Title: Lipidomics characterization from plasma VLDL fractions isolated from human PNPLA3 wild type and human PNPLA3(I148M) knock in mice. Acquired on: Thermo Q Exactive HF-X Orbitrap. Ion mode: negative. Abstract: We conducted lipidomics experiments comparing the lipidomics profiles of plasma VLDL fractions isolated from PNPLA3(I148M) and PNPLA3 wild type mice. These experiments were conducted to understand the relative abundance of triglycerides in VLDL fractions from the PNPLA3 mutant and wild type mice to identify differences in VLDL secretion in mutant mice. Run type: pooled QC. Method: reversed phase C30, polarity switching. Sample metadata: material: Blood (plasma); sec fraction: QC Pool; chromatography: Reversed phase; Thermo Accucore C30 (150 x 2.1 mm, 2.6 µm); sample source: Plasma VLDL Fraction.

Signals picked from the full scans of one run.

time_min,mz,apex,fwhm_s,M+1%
17.84,551.883,2.4e4,15,-
17.85,514.285,2.9e4,65,-
17.85,497.485,2.8e4,72,-
17.85,238.008,2.2e4,13,-
17.86,710.649,2.2e4,15,-
17.86,541.861,2.2e4,11,-
17.86,469.426,4.9e4,338,-
17.86,764.608,2.3e4,8,-
17.86,414.985,2.3e4,24,-
17.87,253.956,2.3e4,15,-
17.87,537.867,2.2e4,9,-
17.87,302.985,2.1e4,12,-
17.88,743.635,3.0e4,32,-
17.88,541.465,2.5e4,7,-
17.88,213.113,2.0e4,6,-
17.89,529.447,2.6e4,9,-
17.89,739.721,2.1e4,4,-
17.90,384.357,2.1e4,12,-
17.90,201.113,2.2e4,13,-
17.90,651.630,2.1e4,11,-
17.91,605.588,2.4e4,15,-
17.92,215.129,2.1e4,9,-
17.93,702.813,2.3e4,13,-
17.93,249.044,2.1e4,8,-
17.94,556.483,2.8e4,3,-
17.94,327.291,2.7e4,17,-
17.94,300.980,2.1e4,8,-
17.94,623.599,3.1e4,49,-
17.94,203.021,2.3e4,12,-
17.94,493.388,2.3e4,26,-
17.94,813.598,2.1e4,4,-
17.95,349.875,2.1e4,10,-
17.96,269.212,2.4e4,5,-
17.96,302.601,2.3e4,8,-
17.97,299.149,2.6e4,21,-
17.97,626.581,2.3e4,22,-
17.97,539.486,2.2e4,6,-
17.97,577.557,3.7e4,115,-
17.97,214.553,2.3e4,4,-
17.97,538.836,2.1e4,23,-
17.99,684.607,4.4e4,21,-
17.99,315.076,3.5e4,13,-
17.99,711.632,2.9e4,19,-
17.99,455.438,2.4e4,42,-
17.99,580.461,2.3e4,16,-
18.00,510.865,2.1e4,9,-
18.01,639.594,2.9e4,15,-
18.01,310.902,2.2e4,8,-
18.01,570.888,2.1e4,3,-
18.01,587.523,2.1e4,3,-
18.01,748.617,2.0e4,9,-
18.02,260.916,3.4e4,223,-
18.02,663.488,2.5e4,4,-
18.02,399.960,2.4e4,15,-
18.04,524.819,2.4e4,7,-
18.04,702.586,2.4e4,8,-
18.04,558.868,2.3e4,23,-
18.04,671.565,2.1e4,8,-
18.04,733.457,4.8e4,14,-
18.04,807.476,3.1e4,42,-
18.04,612.544,3.0e4,4,-
18.04,664.499,2.6e4,15,-
18.04,225.025,2.5e4,12,-
18.04,201.113,2.4e4,9,-
18.04,762.489,2.3e4,6,-
18.04,280.945,2.1e4,6,-
18.05,759.527,2.9e4,15,-
18.05,549.411,2.5e4,6,-
18.05,321.944,2.1e4,17,-
18.07,592.498,4.7e4,119,-
18.07,570.519,3.4e4,53,-
18.07,556.483,2.9e4,10,-
18.07,633.498,2.6e4,22,-
18.07,744.535,2.1e4,12,-
18.07,511.437,2.1e4,3,-
18.07,489.929,2.1e4,4,-
18.08,224.028,3.3e4,13,-
18.08,612.566,2.9e4,15,-
18.08,462.889,2.8e4,103,-
18.08,371.066,2.7e4,42,-
18.08,447.064,2.6e4,20,-
18.08,468.916,2.5e4,19,-
18.08,226.007,2.5e4,28,-
18.08,212.911,2.5e4,13,-
18.08,581.579,2.4e4,9,-
18.08,415.925,2.4e4,54,-
18.08,474.286,3.9e4,35,-
18.08,542.829,2.8e4,210,-
18.08,710.489,2.8e4,11,-
18.08,436.951,2.7e4,29,-
18.09,645.554,4.3e4,112,-
18.09,637.477,2.6e4,17,-
18.09,633.545,2.5e4,19,-
18.09,215.129,2.1e4,2,-
18.10,716.503,3.8e4,15,-
18.10,734.459,2.8e4,17,-
18.10,771.564,2.7e4,8,-
18.10,691.520,2.6e4,13,-
18.10,700.815,2.5e4,28,-
18.10,551.883,2.5e4,11,-
18.10,576.816,2.3e4,7,-
18.11,661.528,2.9e4,18,-
18.11,731.496,2.7e4,14,-
18.11,214.555,2.5e4,5,-
18.11,561.464,2.4e4,6,-
18.11,808.478,2.2e4,6,-
18.11,713.539,2.2e4,7,-
18.11,217.072,2.2e4,5,-
18.11,762.490,2.9e4,5,-
18.11,501.416,2.7e4,27,-
18.11,507.478,2.5e4,31,-
18.11,309.171,2.4e4,43,-
18.11,557.480,2.4e4,8,-
18.11,663.488,2.3e4,5,-
18.11,488.861,2.1e4,16,-
18.12,636.470,4.2e4,64,-
18.12,419.051,4.0e4,17,-
18.12,675.434,2.8e4,6,-
18.12,612.546,2.5e4,10,-
18.12,283.264,2.3e4,5,-
18.13,477.408,2.3e4,72,-
18.14,617.564,2.6e4,16,-
18.14,580.461,2.2e4,5,-
18.15,589.469,2.5e4,2,-
18.15,528.813,2.2e4,10,-
18.15,625.543,2.8e4,44,-
18.15,588.474,2.7e4,4,-
18.15,636.524,2.6e4,6,-
18.15,288.936,2.2e4,12,-
18.16,637.478,3.3e4,4,-
18.16,559.493,2.1e4,6,-
18.18,828.623,2.5e4,28,-
18.19,576.816,2.3e4,5,-
18.20,214.552,2.3e4,3,-
18.21,332.922,2.2e4,7,-
18.21,537.867,2.2e4,7,-
18.22,384.357,2.2e4,13,-
18.22,587.523,2.1e4,8,-
18.23,213.113,2.5e4,5,-
18.23,380.160,2.1e4,3,-
18.23,299.149,2.0e4,11,-
18.24,283.264,2.3e4,5,-
18.25,553.548,3.3e4,120,-
18.25,648.561,2.4e4,18,-
18.26,512.477,4.0e4,228,-
18.26,748.617,2.5e4,12,-
18.26,302.985,2.1e4,15,-
18.26,510.865,2.4e4,6,-
18.26,525.452,2.2e4,11,-
18.26,677.547,2.1e4,9,-
18.27,349.875,2.2e4,2,-
18.28,479.447,2.4e4,34,-
18.28,249.970,2.3e4,7,-
18.28,585.512,2.2e4,3,-
18.28,702.813,2.1e4,4,-
18.29,427.379,2.9e4,16,-
18.29,315.076,2.4e4,5,-
18.29,328.904,2.2e4,10,-
18.29,576.816,2.2e4,7,-
18.29,539.486,2.2e4,23,-
18.29,248.901,2.0e4,13,-
18.30,678.686,2.2e4,9,-
18.31,710.649,3.1e4,16,-
18.31,581.458,2.4e4,4,-
18.31,213.113,2.1e4,4,-
18.31,441.423,2.1e4,12,-
18.33,568.540,2.5e4,38,-
18.33,451.416,2.4e4,30,-
18.33,493.388,2.2e4,4,-
18.33,202.939,2.1e4,15,-
18.33,615.555,2.3e4,4,-
18.34,635.521,4.5e4,98,-
18.34,617.564,2.6e4,10,-
18.34,557.479,2.2e4,6,-
18.34,591.572,2.2e4,9,-
18.35,675.434,2.1e4,3,-
18.36,240.871,2.5e4,30,-
18.37,227.005,3.0e4,50,-
18.37,483.424,2.8e4,75,-
18.37,529.429,2.7e4,39,-
18.37,545.461,2.5e4,25,-
18.37,496.973,2.5e4,37,-
18.37,214.554,2.4e4,10,-
18.37,621.526,2.3e4,17,-
18.37,584.514,4.1e4,19,-
18.37,626.581,3.2e4,75,-
18.37,643.588,3.1e4,89,-
18.37,438.975,2.6e4,30,-
18.37,426.930,2.4e4,8,-
18.37,659.437,2.2e4,7,-
18.37,651.631,2.2e4,15,-
18.38,602.527,5.5e4,36,-
18.38,703.465,3.0e4,17,-
18.38,556.483,2.9e4,16,-
18.38,302.600,2.2e4,3,-
18.38,759.527,2.2e4,5,-
18.39,633.497,2.9e4,20,-
18.39,446.999,2.1e4,17,-
18.40,609.450,3.3e4,131,-
18.40,710.489,3.1e4,31,-
